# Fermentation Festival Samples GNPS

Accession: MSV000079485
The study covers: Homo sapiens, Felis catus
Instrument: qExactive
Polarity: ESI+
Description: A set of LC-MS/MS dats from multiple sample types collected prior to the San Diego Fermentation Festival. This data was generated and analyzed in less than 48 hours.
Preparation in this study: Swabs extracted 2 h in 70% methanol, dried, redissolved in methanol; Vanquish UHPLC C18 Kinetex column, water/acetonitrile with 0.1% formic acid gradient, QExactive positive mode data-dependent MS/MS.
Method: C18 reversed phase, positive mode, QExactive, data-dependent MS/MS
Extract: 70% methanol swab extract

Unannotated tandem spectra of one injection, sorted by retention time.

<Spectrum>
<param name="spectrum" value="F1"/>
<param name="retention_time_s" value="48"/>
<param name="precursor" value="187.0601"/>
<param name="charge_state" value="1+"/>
<data>
<peak mz="105.0701" intensity="2"/>
<peak mz="109.0287" intensity="5"/>
<peak mz="109.0648" intensity="1"/>
<peak mz="109.1016" intensity="1"/>
<peak mz="112.0157" intensity="3"/>
<peak mz="123.0805" intensity="12"/>
<peak mz="127.0390" intensity="44"/>
<peak mz="127.0750" intensity="2"/>
<peak mz="141.0545" intensity="19"/>
<peak mz="141.0909" intensity="3"/>
<peak mz="151.0753" intensity="5"/>
<peak mz="151.1122" intensity="1"/>
<peak mz="155.0337" intensity="100"/>
<peak mz="163.9398" intensity="1"/>
<peak mz="169.0496" intensity="4"/>
<peak mz="169.0854" intensity="3"/>
<peak mz="187.0604" intensity="5"/>
</data>
</Spectrum>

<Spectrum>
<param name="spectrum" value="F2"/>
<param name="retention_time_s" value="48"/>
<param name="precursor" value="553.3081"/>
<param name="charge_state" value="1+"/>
<data>
<peak mz="110.0715" intensity="100"/>
<peak mz="143.1176" intensity="4"/>
<peak mz="207.0879" intensity="3"/>
<peak mz="212.0917" intensity="4"/>
<peak mz="224.1138" intensity="3"/>
<peak mz="229.1169" intensity="4"/>
<peak mz="235.0843" intensity="3"/>
<peak mz="246.1447" intensity="5"/>
<peak mz="252.1089" intensity="32"/>
<peak mz="253.0929" intensity="12"/>
<peak mz="270.1201" intensity="10"/>
<peak mz="273.1329" intensity="3"/>
<peak mz="290.1606" intensity="49"/>
<peak mz="308.1707" intensity="32"/>
<peak mz="348.1666" intensity="4"/>
<peak mz="366.1791" intensity="3"/>
<peak mz="383.2036" intensity="16"/>
<peak mz="388.1594" intensity="4"/>
<peak mz="405.1832" intensity="4"/>
<peak mz="422.2117" intensity="5"/>
<peak mz="423.1998" intensity="10"/>
<peak mz="518.2717" intensity="3"/>
</data>
</Spectrum>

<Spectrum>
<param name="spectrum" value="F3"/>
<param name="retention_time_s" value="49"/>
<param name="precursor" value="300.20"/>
<data>
<peak mz="100.1124" intensity="2"/>
<peak mz="116.0708" intensity="2"/>
<peak mz="129.0658" intensity="2"/>
<peak mz="133.0859" intensity="100"/>
<peak mz="141.0657" intensity="2"/>
<peak mz="147.0438" intensity="8"/>
<peak mz="151.0965" intensity="1"/>
<peak mz="177.1119" intensity="22"/>
<peak mz="179.0701" intensity="13"/>
<peak mz="189.1234" intensity="1"/>
<peak mz="195.1223" intensity="5"/>
<peak mz="197.1281" intensity="17"/>
<peak mz="211.0428" intensity="5"/>
<peak mz="239.1491" intensity="6"/>
<peak mz="282.1395" intensity="2"/>
<peak mz="283.1751" intensity="20"/>
</data>
</Spectrum>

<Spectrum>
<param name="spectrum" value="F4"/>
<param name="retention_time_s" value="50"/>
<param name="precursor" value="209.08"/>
<data>
<peak mz="107.0859" intensity="14"/>
<peak mz="109.0650" intensity="23"/>
<peak mz="121.0650" intensity="17"/>
<peak mz="121.1013" intensity="16"/>
<peak mz="123.0806" intensity="36"/>
<peak mz="125.0597" intensity="13"/>
<peak mz="131.0851" intensity="13"/>
<peak mz="133.1007" intensity="12"/>
<peak mz="135.0802" intensity="13"/>
<peak mz="149.0600" intensity="18"/>
<peak mz="149.0961" intensity="24"/>
<peak mz="151.0388" intensity="14"/>
<peak mz="151.0749" intensity="16"/>
<peak mz="151.1115" intensity="27"/>
<peak mz="163.0747" intensity="24"/>
<peak mz="163.1116" intensity="15"/>
<peak mz="177.0544" intensity="21"/>
<peak mz="178.0621" intensity="20"/>
<peak mz="191.0694" intensity="32"/>
<peak mz="191.1048" intensity="12"/>
<peak mz="194.0571" intensity="29"/>
<peak mz="209.0786" intensity="100"/>
</data>
</Spectrum>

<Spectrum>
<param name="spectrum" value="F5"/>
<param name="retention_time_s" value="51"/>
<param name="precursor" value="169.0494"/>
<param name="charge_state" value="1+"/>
<data>
<peak mz="107.0857" intensity="1"/>
<peak mz="109.0286" intensity="30"/>
<peak mz="109.0649" intensity="6"/>
<peak mz="111.0079" intensity="6"/>
<peak mz="111.0442" intensity="5"/>
<peak mz="123.0804" intensity="4"/>
<peak mz="125.0597" intensity="3"/>
<peak mz="126.0312" intensity="18"/>
<peak mz="127.0389" intensity="1"/>
<peak mz="141.0545" intensity="100"/>
<peak mz="151.0388" intensity="1"/>
<peak mz="151.0754" intensity="3"/>
<peak mz="154.0258" intensity="6"/>
<peak mz="169.0493" intensity="80"/>
</data>
</Spectrum>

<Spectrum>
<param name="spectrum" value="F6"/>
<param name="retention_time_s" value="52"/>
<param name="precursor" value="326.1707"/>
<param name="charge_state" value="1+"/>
<data>
<peak mz="110.0717" intensity="2"/>
<peak mz="116.0707" intensity="9"/>
<peak mz="118.0863" intensity="36"/>
<peak mz="120.0812" intensity="2"/>
<peak mz="129.1018" intensity="1"/>
<peak mz="133.8329" intensity="1"/>
<peak mz="156.0762" intensity="2"/>
<peak mz="181.0969" intensity="100"/>
<peak mz="183.1131" intensity="5"/>
<peak mz="209.0919" intensity="53"/>
<peak mz="213.1218" intensity="2"/>
<peak mz="215.1390" intensity="13"/>
<peak mz="220.0077" intensity="1"/>
<peak mz="262.1544" intensity="1"/>
<peak mz="280.1652" intensity="4"/>
<peak mz="308.1550" intensity="5"/>
<peak mz="326.1667" intensity="23"/>
</data>
</Spectrum>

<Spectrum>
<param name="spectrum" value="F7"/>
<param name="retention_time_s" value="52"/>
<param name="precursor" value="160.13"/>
<data>
<peak mz="113.9639" intensity="100"/>
<peak mz="114.0369" intensity="2"/>
<peak mz="114.0917" intensity="2"/>
<peak mz="115.0542" intensity="1"/>
<peak mz="118.0649" intensity="4"/>
<peak mz="118.9429" intensity="1"/>
<peak mz="128.0305" intensity="1"/>
<peak mz="128.9510" intensity="1"/>
<peak mz="129.9536" intensity="1"/>
<peak mz="130.9659" intensity="1"/>
<peak mz="131.9742" intensity="25"/>
<peak mz="132.0440" intensity="5"/>
<peak mz="132.0807" intensity="10"/>
<peak mz="141.9585" intensity="10"/>
<peak mz="148.9785" intensity="1"/>
<peak mz="160.1328" intensity="23"/>
</data>
</Spectrum>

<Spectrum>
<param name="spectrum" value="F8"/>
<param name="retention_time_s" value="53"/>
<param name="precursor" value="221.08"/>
<data>
<peak mz="105.0700" intensity="4"/>
<peak mz="109.1016" intensity="3"/>
<peak mz="111.0807" intensity="5"/>
<peak mz="121.0646" intensity="4"/>
<peak mz="133.1014" intensity="4"/>
<peak mz="135.0805" intensity="8"/>
<peak mz="137.0963" intensity="4"/>
<peak mz="147.0799" intensity="5"/>
<peak mz="147.1164" intensity="4"/>
<peak mz="151.0749" intensity="4"/>
<peak mz="161.0595" intensity="3"/>
<peak mz="161.0960" intensity="11"/>
<peak mz="165.0916" intensity="3"/>
<peak mz="175.0750" intensity="12"/>
<peak mz="175.1116" intensity="5"/>
<peak mz="177.0907" intensity="16"/>
<peak mz="179.0704" intensity="3"/>
<peak mz="193.1220" intensity="4"/>
<peak mz="203.0686" intensity="3"/>
<peak mz="203.0881" intensity="4"/>
<peak mz="203.1058" intensity="4"/>
<peak mz="221.0775" intensity="100"/>
</data>
</Spectrum>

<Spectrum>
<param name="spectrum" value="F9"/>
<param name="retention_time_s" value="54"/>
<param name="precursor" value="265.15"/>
<data>
<peak mz="109.0650" intensity="1"/>
<peak mz="115.0868" intensity="1"/>
<peak mz="117.0339" intensity="1"/>
<peak mz="120.0809" intensity="8"/>
<peak mz="121.0647" intensity="1"/>
<peak mz="145.0284" intensity="11"/>
<peak mz="149.0599" intensity="1"/>
<peak mz="159.1163" intensity="1"/>
<peak mz="161.0959" intensity="2"/>
<peak mz="166.0859" intensity="9"/>
<peak mz="175.0751" intensity="1"/>
<peak mz="177.0545" intensity="100"/>
<peak mz="187.1112" intensity="3"/>
<peak mz="207.0992" intensity="6"/>
<peak mz="221.0280" intensity="1"/>
<peak mz="225.1696" intensity="1"/>
<peak mz="242.0562" intensity="2"/>
<peak mz="247.1304" intensity="2"/>
<peak mz="248.0915" intensity="3"/>
<peak mz="248.1279" intensity="7"/>
<peak mz="253.1656" intensity="6"/>
</data>
</Spectrum>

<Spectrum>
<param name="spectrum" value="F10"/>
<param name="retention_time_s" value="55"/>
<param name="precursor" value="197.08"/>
<data>
<peak mz="107.0859" intensity="5"/>
<peak mz="109.0649" intensity="9"/>
<peak mz="109.1015" intensity="7"/>
<peak mz="111.0444" intensity="4"/>
<peak mz="119.0857" intensity="6"/>
<peak mz="121.0650" intensity="3"/>
<peak mz="123.0805" intensity="3"/>
<peak mz="125.0598" intensity="28"/>
<peak mz="129.0659" intensity="3"/>
<peak mz="133.1013" intensity="10"/>
<peak mz="137.0597" intensity="8"/>
<peak mz="137.0962" intensity="12"/>
<peak mz="149.0597" intensity="3"/>
<peak mz="151.0389" intensity="100"/>
<peak mz="151.0751" intensity="12"/>
<peak mz="151.1116" intensity="9"/>
<peak mz="161.0960" intensity="8"/>
<peak mz="169.1340" intensity="7"/>
<peak mz="179.0701" intensity="55"/>
<peak mz="179.1052" intensity="17"/>
<peak mz="182.0574" intensity="8"/>
<peak mz="197.0808" intensity="29"/>
</data>
</Spectrum>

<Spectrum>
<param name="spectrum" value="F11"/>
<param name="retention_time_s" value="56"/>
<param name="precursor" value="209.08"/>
<data>
<peak mz="107.0860" intensity="9"/>
<peak mz="109.0652" intensity="15"/>
<peak mz="121.0650" intensity="13"/>
<peak mz="121.1013" intensity="15"/>
<peak mz="123.0806" intensity="26"/>
<peak mz="125.0597" intensity="9"/>
<peak mz="133.1009" intensity="11"/>
<peak mz="135.0804" intensity="10"/>
<peak mz="149.0600" intensity="18"/>
<peak mz="149.0962" intensity="18"/>
<peak mz="151.0389" intensity="12"/>
<peak mz="151.0751" intensity="15"/>
<peak mz="151.1118" intensity="19"/>
<peak mz="163.0751" intensity="24"/>
<peak mz="163.1113" intensity="10"/>
<peak mz="177.0546" intensity="12"/>
<peak mz="178.0625" intensity="15"/>
<peak mz="181.0848" intensity="9"/>
<peak mz="191.0700" intensity="37"/>
<peak mz="191.1040" intensity="10"/>
<peak mz="194.0573" intensity="33"/>
<peak mz="209.0786" intensity="100"/>
</data>
</Spectrum>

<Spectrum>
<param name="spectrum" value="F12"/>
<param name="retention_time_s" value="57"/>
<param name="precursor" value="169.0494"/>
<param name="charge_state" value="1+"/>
<data>
<peak mz="109.0287" intensity="26"/>
<peak mz="109.0653" intensity="2"/>
<peak mz="111.0079" intensity="5"/>
<peak mz="111.0442" intensity="5"/>
<peak mz="123.0806" intensity="2"/>
<peak mz="125.0597" intensity="7"/>
<peak mz="126.0312" intensity="18"/>
<peak mz="141.0545" intensity="100"/>
<peak mz="151.0388" intensity="3"/>
<peak mz="151.0752" intensity="2"/>
<peak mz="154.0258" intensity="5"/>
<peak mz="169.0494" intensity="79"/>
</data>
</Spectrum>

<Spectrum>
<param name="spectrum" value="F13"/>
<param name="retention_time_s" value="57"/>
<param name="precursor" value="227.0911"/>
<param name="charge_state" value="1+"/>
<data>
<peak mz="107.0856" intensity="17"/>
<peak mz="109.0650" intensity="17"/>
<peak mz="109.1014" intensity="30"/>
<peak mz="121.1013" intensity="21"/>
<peak mz="123.0803" intensity="36"/>
<peak mz="125.0598" intensity="29"/>
<peak mz="125.0963" intensity="17"/>
<peak mz="139.0753" intensity="17"/>
<peak mz="140.0466" intensity="25"/>
<peak mz="149.0964" intensity="18"/>
<peak mz="151.1114" intensity="19"/>
<peak mz="155.0701" intensity="41"/>
<peak mz="167.0701" intensity="100"/>
<peak mz="167.1065" intensity="25"/>
<peak mz="178.0623" intensity="33"/>
<peak mz="181.0493" intensity="70"/>
<peak mz="181.0843" intensity="23"/>
<peak mz="191.1063" intensity="15"/>
<peak mz="209.0806" intensity="56"/>
<peak mz="209.1152" intensity="20"/>
<peak mz="209.1525" intensity="17"/>
<peak mz="227.0882" intensity="24"/>
</data>
</Spectrum>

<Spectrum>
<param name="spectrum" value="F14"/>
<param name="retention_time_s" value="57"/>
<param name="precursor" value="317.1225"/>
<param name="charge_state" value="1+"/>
<data>
<peak mz="129.1025" intensity="6"/>
<peak mz="153.0539" intensity="7"/>
<peak mz="167.0699" intensity="34"/>
<peak mz="170.0567" intensity="17"/>
<peak mz="178.0620" intensity="18"/>
<peak mz="179.0706" intensity="7"/>
<peak mz="181.0845" intensity="6"/>
<peak mz="182.0576" intensity="23"/>
<peak mz="185.0801" intensity="27"/>
<peak mz="194.0571" intensity="100"/>
<peak mz="194.9438" intensity="15"/>
<peak mz="195.0646" intensity="6"/>
<peak mz="197.0808" intensity="99"/>
<peak mz="209.0805" intensity="76"/>
<peak mz="219.1013" intensity="14"/>
<peak mz="221.0802" intensity="14"/>
<peak mz="223.0961" intensity="7"/>
<peak mz="235.0967" intensity="18"/>
<peak mz="251.0913" intensity="14"/>
<peak mz="263.0913" intensity="46"/>
<peak mz="281.1016" intensity="6"/>
<peak mz="317.1184" intensity="32"/>
</data>
</Spectrum>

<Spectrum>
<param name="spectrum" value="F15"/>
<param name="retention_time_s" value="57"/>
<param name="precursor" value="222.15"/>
<data>
<peak mz="130.0656" intensity="2"/>
<peak mz="136.1120" intensity="73"/>
<peak mz="148.0755" intensity="1"/>
<peak mz="163.0754" intensity="1"/>
<peak mz="176.0704" intensity="11"/>
<peak mz="176.1428" intensity="2"/>
<peak mz="183.0649" intensity="2"/>
<peak mz="185.0807" intensity="2"/>
<peak mz="199.0269" intensity="1"/>
<peak mz="204.0653" intensity="2"/>
<peak mz="222.1485" intensity="100"/>
</data>
</Spectrum>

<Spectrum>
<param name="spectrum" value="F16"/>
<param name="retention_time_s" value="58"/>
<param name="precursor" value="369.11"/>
<data>
<peak mz="110.0716" intensity="8"/>
<peak mz="119.1483" intensity="5"/>
<peak mz="120.0803" intensity="5"/>
<peak mz="129.1023" intensity="7"/>
<peak mz="145.0283" intensity="33"/>
<peak mz="162.1452" intensity="5"/>
<peak mz="175.9574" intensity="5"/>
<peak mz="177.0544" intensity="100"/>
<peak mz="185.0800" intensity="6"/>
<peak mz="207.0625" intensity="8"/>
<peak mz="351.1768" intensity="23"/>
<peak mz="369.1130" intensity="95"/>
</data>
</Spectrum>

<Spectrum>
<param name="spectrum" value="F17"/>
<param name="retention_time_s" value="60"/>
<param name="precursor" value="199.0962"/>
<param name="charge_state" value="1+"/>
<data>
<peak mz="100.0761" intensity="6"/>
<peak mz="107.0856" intensity="13"/>
<peak mz="109.0651" intensity="6"/>
<peak mz="111.0806" intensity="24"/>
<peak mz="111.1170" intensity="10"/>
<peak mz="121.0646" intensity="12"/>
<peak mz="121.1014" intensity="7"/>
<peak mz="123.0442" intensity="18"/>
<peak mz="123.0803" intensity="7"/>
<peak mz="135.0804" intensity="45"/>
<peak mz="139.0753" intensity="26"/>
<peak mz="140.0466" intensity="96"/>
<peak mz="153.0550" intensity="9"/>
<peak mz="153.0909" intensity="28"/>
<peak mz="155.0701" intensity="23"/>
<peak mz="163.0751" intensity="44"/>
<peak mz="163.1116" intensity="8"/>
<peak mz="181.0509" intensity="10"/>
<peak mz="181.0859" intensity="100"/>
<peak mz="181.1212" intensity="13"/>
<peak mz="193.9477" intensity="7"/>
<peak mz="199.0955" intensity="12"/>
</data>
</Spectrum>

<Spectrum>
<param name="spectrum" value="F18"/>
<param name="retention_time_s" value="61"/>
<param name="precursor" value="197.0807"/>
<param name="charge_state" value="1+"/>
<data>
<peak mz="107.0865" intensity="2"/>
<peak mz="109.0651" intensity="5"/>
<peak mz="109.1014" intensity="4"/>
<peak mz="110.0370" intensity="2"/>
<peak mz="111.0447" intensity="2"/>
<peak mz="119.0856" intensity="3"/>
<peak mz="123.0811" intensity="3"/>
<peak mz="125.0598" intensity="32"/>
<peak mz="133.1009" intensity="5"/>
<peak mz="137.0596" intensity="4"/>
<peak mz="137.0960" intensity="7"/>
<peak mz="139.0757" intensity="2"/>
<peak mz="151.0389" intensity="100"/>
<peak mz="151.0750" intensity="10"/>
<peak mz="151.1116" intensity="5"/>
<peak mz="161.0957" intensity="5"/>
<peak mz="169.1334" intensity="3"/>
<peak mz="179.0700" intensity="46"/>
<peak mz="179.1043" intensity="9"/>
<peak mz="179.1188" intensity="3"/>
<peak mz="182.0573" intensity="7"/>
<peak mz="197.0811" intensity="22"/>
</data>
</Spectrum>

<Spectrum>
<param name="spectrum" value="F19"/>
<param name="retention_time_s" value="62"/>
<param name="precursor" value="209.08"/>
<data>
<peak mz="107.0857" intensity="11"/>
<peak mz="109.0652" intensity="13"/>
<peak mz="121.0651" intensity="11"/>
<peak mz="123.0805" intensity="27"/>
<peak mz="125.0599" intensity="10"/>
<peak mz="133.1010" intensity="11"/>
<peak mz="135.0809" intensity="11"/>
<peak mz="145.1008" intensity="11"/>
<peak mz="149.0598" intensity="13"/>
<peak mz="149.0960" intensity="15"/>
<peak mz="151.0391" intensity="14"/>
<peak mz="151.0754" intensity="11"/>
<peak mz="151.1116" intensity="19"/>
<peak mz="163.0749" intensity="15"/>
<peak mz="163.1113" intensity="12"/>
<peak mz="177.0545" intensity="13"/>
<peak mz="178.0621" intensity="22"/>
<peak mz="181.0854" intensity="12"/>
<peak mz="191.0702" intensity="20"/>
<peak mz="191.1053" intensity="9"/>
<peak mz="194.0572" intensity="41"/>
<peak mz="209.0787" intensity="100"/>
</data>
</Spectrum>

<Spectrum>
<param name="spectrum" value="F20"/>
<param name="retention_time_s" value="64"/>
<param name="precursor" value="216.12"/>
<data>
<peak mz="102.0554" intensity="1"/>
<peak mz="111.0807" intensity="3"/>
<peak mz="118.0863" intensity="2"/>
<peak mz="126.0549" intensity="2"/>
<peak mz="130.1225" intensity="1"/>
<peak mz="135.0803" intensity="7"/>
<peak mz="139.0754" intensity="7"/>
<peak mz="153.0909" intensity="5"/>
<peak mz="163.0751" intensity="14"/>
<peak mz="181.0857" intensity="100"/>
<peak mz="192.9479" intensity="12"/>
<peak mz="198.0920" intensity="1"/>
<peak mz="198.1484" intensity="20"/>
<peak mz="199.0961" intensity="18"/>
<peak mz="216.1224" intensity="2"/>
</data>
</Spectrum>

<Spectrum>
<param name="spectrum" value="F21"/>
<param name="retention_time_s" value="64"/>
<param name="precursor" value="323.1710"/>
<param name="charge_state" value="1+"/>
<data>
<peak mz="110.0714" intensity="2"/>
<peak mz="112.0871" intensity="6"/>
<peak mz="113.0713" intensity="3"/>
<peak mz="117.0333" intensity="2"/>
<peak mz="129.1134" intensity="12"/>
<peak mz="130.0973" intensity="3"/>
<peak mz="145.0283" intensity="10"/>
<peak mz="147.1238" intensity="6"/>
<peak mz="177.0544" intensity="100"/>
<peak mz="194.0811" intensity="1"/>
<peak mz="234.1123" intensity="3"/>
<peak mz="246.1117" intensity="6"/>
<peak mz="263.1387" intensity="2"/>
<peak mz="264.1227" intensity="2"/>
<peak mz="287.1496" intensity="2"/>
<peak mz="289.1175" intensity="3"/>
<peak mz="305.1607" intensity="22"/>
<peak mz="306.1440" intensity="3"/>
<peak mz="323.1713" intensity="27"/>
</data>
</Spectrum>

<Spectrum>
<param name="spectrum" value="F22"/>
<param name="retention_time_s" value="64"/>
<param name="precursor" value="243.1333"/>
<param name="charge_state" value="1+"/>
<data>
<peak mz="107.0861" intensity="4"/>
<peak mz="109.0650" intensity="5"/>
<peak mz="123.0805" intensity="5"/>
<peak mz="125.0960" intensity="3"/>
<peak mz="129.0658" intensity="37"/>
<peak mz="132.1019" intensity="73"/>
<peak mz="139.9821" intensity="3"/>
<peak mz="141.0654" intensity="6"/>
<peak mz="143.1064" intensity="3"/>
<peak mz="144.1018" intensity="6"/>
<peak mz="149.0961" intensity="6"/>
<peak mz="153.0905" intensity="2"/>
<peak mz="167.1065" intensity="3"/>
<peak mz="169.1330" intensity="4"/>
<peak mz="179.1061" intensity="3"/>
<peak mz="196.9334" intensity="2"/>
<peak mz="197.1283" intensity="100"/>
<peak mz="207.1020" intensity="5"/>
<peak mz="207.1375" intensity="7"/>
<peak mz="219.9503" intensity="3"/>
<peak mz="225.1237" intensity="2"/>
<peak mz="243.1344" intensity="4"/>
</data>
</Spectrum>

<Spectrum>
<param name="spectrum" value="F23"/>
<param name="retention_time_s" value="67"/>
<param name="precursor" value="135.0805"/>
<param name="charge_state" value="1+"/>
<data>
<peak mz="105.0706" intensity="12"/>
<peak mz="107.0495" intensity="24"/>
<peak mz="107.0858" intensity="100"/>
<peak mz="109.0650" intensity="3"/>
<peak mz="117.0700" intensity="11"/>
<peak mz="119.0608" intensity="2"/>
<peak mz="119.0856" intensity="4"/>
<peak mz="133.1013" intensity="2"/>
<peak mz="135.0804" intensity="62"/>
</data>
</Spectrum>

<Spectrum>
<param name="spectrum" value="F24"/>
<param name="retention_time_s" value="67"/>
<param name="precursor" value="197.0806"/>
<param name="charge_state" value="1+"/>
<data>
<peak mz="105.0339" intensity="1"/>
<peak mz="107.0858" intensity="2"/>
<peak mz="109.0651" intensity="2"/>
<peak mz="109.1014" intensity="2"/>
<peak mz="110.0366" intensity="2"/>
<peak mz="111.0441" intensity="1"/>
<peak mz="119.0858" intensity="2"/>
<peak mz="123.0804" intensity="1"/>
<peak mz="125.0598" intensity="27"/>
<peak mz="133.1011" intensity="2"/>
<peak mz="137.0599" intensity="2"/>
<peak mz="137.0959" intensity="4"/>
<peak mz="149.0594" intensity="2"/>
<peak mz="151.0389" intensity="100"/>
<peak mz="151.0745" intensity="6"/>
<peak mz="151.1115" intensity="3"/>
<peak mz="161.0961" intensity="2"/>
<peak mz="169.1334" intensity="2"/>
<peak mz="179.0701" intensity="45"/>
<peak mz="182.0573" intensity="3"/>
<peak mz="197.0806" intensity="16"/>
</data>
</Spectrum>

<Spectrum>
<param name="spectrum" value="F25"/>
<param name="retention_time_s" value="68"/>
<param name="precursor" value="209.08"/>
<data>
<peak mz="107.0859" intensity="7"/>
<peak mz="109.0649" intensity="6"/>
<peak mz="121.0648" intensity="7"/>
<peak mz="123.0805" intensity="13"/>
<peak mz="125.0597" intensity="6"/>
<peak mz="135.0806" intensity="5"/>
<peak mz="149.0597" intensity="10"/>
<peak mz="149.0960" intensity="8"/>
<peak mz="151.0388" intensity="8"/>
<peak mz="151.0752" intensity="7"/>
<peak mz="151.1116" intensity="10"/>
<peak mz="163.0752" intensity="6"/>
<peak mz="163.1110" intensity="5"/>
<peak mz="166.0623" intensity="7"/>
<peak mz="177.0546" intensity="8"/>
<peak mz="178.0622" intensity="17"/>
<peak mz="179.0335" intensity="5"/>
<peak mz="181.0856" intensity="6"/>
<peak mz="191.0699" intensity="9"/>
<peak mz="191.1045" intensity="5"/>
<peak mz="194.0573" intensity="30"/>
<peak mz="209.0785" intensity="100"/>
</data>
</Spectrum>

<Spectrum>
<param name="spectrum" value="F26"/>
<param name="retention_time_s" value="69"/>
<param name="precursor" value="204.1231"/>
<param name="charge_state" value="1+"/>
<data>
<peak mz="105.0704" intensity="4"/>
<peak mz="106.0518" intensity="3"/>
<peak mz="116.8694" intensity="3"/>
<peak mz="116.9660" intensity="5"/>
<peak mz="123.0805" intensity="100"/>
<peak mz="138.0552" intensity="4"/>
<peak mz="139.9821" intensity="43"/>
<peak mz="141.0910" intensity="31"/>
<peak mz="143.1066" intensity="4"/>
<peak mz="151.0753" intensity="67"/>
<peak mz="158.0813" intensity="6"/>
<peak mz="158.1175" intensity="27"/>
<peak mz="169.0856" intensity="45"/>
<peak mz="185.7902" intensity="4"/>
<peak mz="186.0915" intensity="5"/>
<peak mz="187.0964" intensity="78"/>
</data>
</Spectrum>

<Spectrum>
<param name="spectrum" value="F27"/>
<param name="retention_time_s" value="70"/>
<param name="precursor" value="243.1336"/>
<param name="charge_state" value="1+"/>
<data>
<peak mz="107.0859" intensity="1"/>
<peak mz="109.0651" intensity="1"/>
<peak mz="123.0803" intensity="3"/>
<peak mz="125.0960" intensity="2"/>
<peak mz="129.0659" intensity="41"/>
<peak mz="132.1019" intensity="75"/>
<peak mz="139.9818" intensity="2"/>
<peak mz="141.0656" intensity="5"/>
<peak mz="149.0961" intensity="4"/>
<peak mz="151.0390" intensity="2"/>
<peak mz="152.1066" intensity="2"/>
<peak mz="153.0907" intensity="2"/>
<peak mz="167.1069" intensity="1"/>
<peak mz="169.1338" intensity="5"/>
<peak mz="179.1054" intensity="1"/>
<peak mz="197.1283" intensity="100"/>
<peak mz="207.1017" intensity="2"/>
<peak mz="207.1374" intensity="3"/>
<peak mz="225.1227" intensity="2"/>
<peak mz="243.1356" intensity="4"/>
</data>
</Spectrum>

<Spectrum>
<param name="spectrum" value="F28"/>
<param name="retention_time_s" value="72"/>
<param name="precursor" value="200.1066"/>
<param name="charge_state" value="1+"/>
<data>
<peak mz="103.0543" intensity="1"/>
<peak mz="104.0347" intensity="3"/>
<peak mz="105.0702" intensity="100"/>
<peak mz="108.0810" intensity="1"/>
<peak mz="128.9509" intensity="3"/>
<peak mz="136.0844" intensity="1"/>
<peak mz="140.0467" intensity="4"/>
<peak mz="141.0497" intensity="8"/>
<peak mz="145.0333" intensity="1"/>
<peak mz="154.1588" intensity="1"/>
<peak mz="156.0732" intensity="3"/>
<peak mz="172.0957" intensity="1"/>
<peak mz="176.9328" intensity="5"/>
<peak mz="176.9804" intensity="4"/>
<peak mz="194.9433" intensity="45"/>
<peak mz="200.1068" intensity="73"/>
</data>
</Spectrum>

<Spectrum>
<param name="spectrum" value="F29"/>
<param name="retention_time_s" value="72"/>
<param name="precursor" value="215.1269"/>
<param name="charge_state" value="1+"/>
<data>
<peak mz="109.0650" intensity="21"/>
<peak mz="109.1015" intensity="15"/>
<peak mz="111.0812" intensity="7"/>
<peak mz="118.9630" intensity="8"/>
<peak mz="119.0860" intensity="6"/>
<peak mz="123.0803" intensity="6"/>
<peak mz="127.1118" intensity="86"/>
<peak mz="133.1010" intensity="22"/>
<peak mz="137.0961" intensity="27"/>
<peak mz="139.0493" intensity="7"/>
<peak mz="151.0756" intensity="5"/>
<peak mz="151.1116" intensity="47"/>
<peak mz="155.0695" intensity="5"/>
<peak mz="155.1066" intensity="67"/>
<peak mz="161.0962" intensity="7"/>
<peak mz="167.0811" intensity="27"/>
<peak mz="169.0855" intensity="6"/>
<peak mz="179.1067" intensity="45"/>
<peak mz="187.0253" intensity="6"/>
<peak mz="197.0451" intensity="6"/>
<peak mz="197.1171" intensity="36"/>
<peak mz="215.1255" intensity="100"/>
</data>
</Spectrum>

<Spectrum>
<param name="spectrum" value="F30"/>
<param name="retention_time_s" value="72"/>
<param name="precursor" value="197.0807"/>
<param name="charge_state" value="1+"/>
<data>
<peak mz="105.0338" intensity="3"/>
<peak mz="107.0857" intensity="1"/>
<peak mz="109.0649" intensity="2"/>
<peak mz="109.1016" intensity="3"/>
<peak mz="110.0364" intensity="2"/>
<peak mz="119.0855" intensity="3"/>
<peak mz="121.0646" intensity="2"/>
<peak mz="125.0597" intensity="28"/>
<peak mz="129.0659" intensity="2"/>
<peak mz="133.1008" intensity="4"/>
<peak mz="137.0596" intensity="2"/>
<peak mz="137.0960" intensity="7"/>
<peak mz="149.0599" intensity="2"/>
<peak mz="151.0389" intensity="100"/>
<peak mz="151.0746" intensity="6"/>
<peak mz="151.1118" intensity="3"/>
<peak mz="161.0961" intensity="3"/>
<peak mz="169.1334" intensity="2"/>
<peak mz="179.0701" intensity="48"/>
<peak mz="179.1054" intensity="7"/>
<peak mz="182.0572" intensity="7"/>
<peak mz="197.0807" intensity="22"/>
</data>
</Spectrum>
